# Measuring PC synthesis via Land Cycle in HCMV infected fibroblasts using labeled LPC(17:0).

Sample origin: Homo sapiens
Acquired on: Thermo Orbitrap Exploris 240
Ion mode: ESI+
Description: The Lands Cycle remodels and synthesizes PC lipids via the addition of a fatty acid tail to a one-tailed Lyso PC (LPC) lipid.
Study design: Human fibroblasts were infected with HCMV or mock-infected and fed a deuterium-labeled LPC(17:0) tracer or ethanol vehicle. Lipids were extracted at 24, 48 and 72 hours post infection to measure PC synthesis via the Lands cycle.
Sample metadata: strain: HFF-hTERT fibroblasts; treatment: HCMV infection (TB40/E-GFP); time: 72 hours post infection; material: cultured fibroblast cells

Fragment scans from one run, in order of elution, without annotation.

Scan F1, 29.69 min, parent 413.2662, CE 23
<peaks>
• 52.0569 / 0.131
• 59.0908 / 0.147
• 122.0644 / 0.134
• 125.9141 / 0.125
• 201.0702 / 0.191
• 226.2662 / 0.149
• 228.9619 / 0.185
• 228.9743 / 0.128
• 269.1167 / 0.151
• 303.0435 / 0.147
• 413.2659 / 1.000
</peaks>

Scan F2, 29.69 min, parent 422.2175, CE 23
<peaks>
• 86.0828 / 0.452
• 104.9750 / 0.462
• 149.9259 / 0.458
• 183.9200 / 0.551
• 228.9608 / 1.000
• 228.9736 / 0.777
• 246.7594 / 0.528
• 378.8272 / 0.580
</peaks>

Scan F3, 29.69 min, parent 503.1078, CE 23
<peaks>
• 62.0944 / 0.407
• 62.9222 / 0.393
• 68.0442 / 0.418
• 83.0344 / 0.514
• 87.0562 / 0.541
• 126.9629 / 0.426
• 136.8324 / 0.456
• 159.9898 / 0.442
• 228.9713 / 0.841
• 281.0506 / 0.499
• 299.0618 / 0.754
• 359.0283 / 0.569
• 387.9435 / 0.512
• 415.0362 / 1.000
</peaks>

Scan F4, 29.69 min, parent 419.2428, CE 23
<peaks>
• 68.8794 / 0.697
• 88.9782 / 0.852
• 228.9637 / 1.000
• 302.9305 / 0.799
• 359.9575 / 0.824
</peaks>

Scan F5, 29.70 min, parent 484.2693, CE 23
<peaks>
• 54.0113 / 0.354
• 60.9015 / 0.345
• 68.0260 / 0.303
• 71.0878 / 0.314
• 228.9632 / 0.570
• 372.9621 / 0.335
• 484.2733 / 1.000
</peaks>

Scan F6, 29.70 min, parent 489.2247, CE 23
<peaks>
• 133.0259 / 0.041
• 142.1387 / 0.047
• 225.0300 / 0.043
• 283.2950 / 0.050
• 320.0017 / 0.046
• 400.9853 / 0.064
• 489.2248 / 1.000
</peaks>

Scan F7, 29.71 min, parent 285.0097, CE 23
<peaks>
• 52.0575 / 0.882
• 76.1029 / 0.897
• 104.9585 / 1.000
</peaks>

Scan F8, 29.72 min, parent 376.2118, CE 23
<peaks>
• 53.9158 / 0.616
• 85.0164 / 0.532
• 202.0658 / 0.917
• 202.0891 / 1.000
• 228.9630 / 0.982
• 263.0878 / 0.545
• 303.0766 / 0.524
• 326.9410 / 0.558
</peaks>

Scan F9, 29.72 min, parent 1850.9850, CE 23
<peaks>
• 162.5782 / 0.818
• 186.3168 / 0.803
• 210.5906 / 0.838
• 238.4243 / 0.948
• 266.4299 / 0.780
• 267.3047 / 0.808
• 849.0161 / 0.821
• 1082.4631 / 1.000
• 1149.2476 / 0.858
• 1381.0596 / 0.777
• 1589.4471 / 0.821
</peaks>

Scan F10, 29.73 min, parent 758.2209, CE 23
<peaks>
• 149.0448 / 0.124
• 167.0551 / 0.113
• 221.0846 / 0.219
• 225.0432 / 0.165
• 239.0953 / 0.179
• 281.0510 / 0.351
• 295.1030 / 0.091
• 299.0615 / 1.000
• 341.0176 / 0.107
• 355.0700 / 0.500
• 359.0273 / 0.363
• 369.1217 / 0.068
• 376.7962 / 0.057
• 415.0367 / 0.397
• 429.0882 / 0.662
• 503.1073 / 0.627
• 553.0225 / 0.070
• 658.5520 / 0.071
</peaks>

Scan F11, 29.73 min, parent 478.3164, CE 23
<peaks>
• 51.3648 / 0.466
• 95.3922 / 0.398
• 102.6674 / 0.475
• 112.1215 / 0.480
• 115.5262 / 0.526
• 118.8843 / 0.534
• 177.4425 / 0.428
• 228.9688 / 1.000
• 256.3666 / 0.439
• 281.5159 / 0.425
</peaks>

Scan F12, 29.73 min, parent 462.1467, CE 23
<peaks>
• 74.0012 / 0.113
• 82.9570 / 0.129
• 131.1250 / 0.132
• 202.0890 / 0.264
• 228.9658 / 1.000
• 258.8138 / 0.120
• 266.7904 / 0.115
• 293.2167 / 0.147
</peaks>
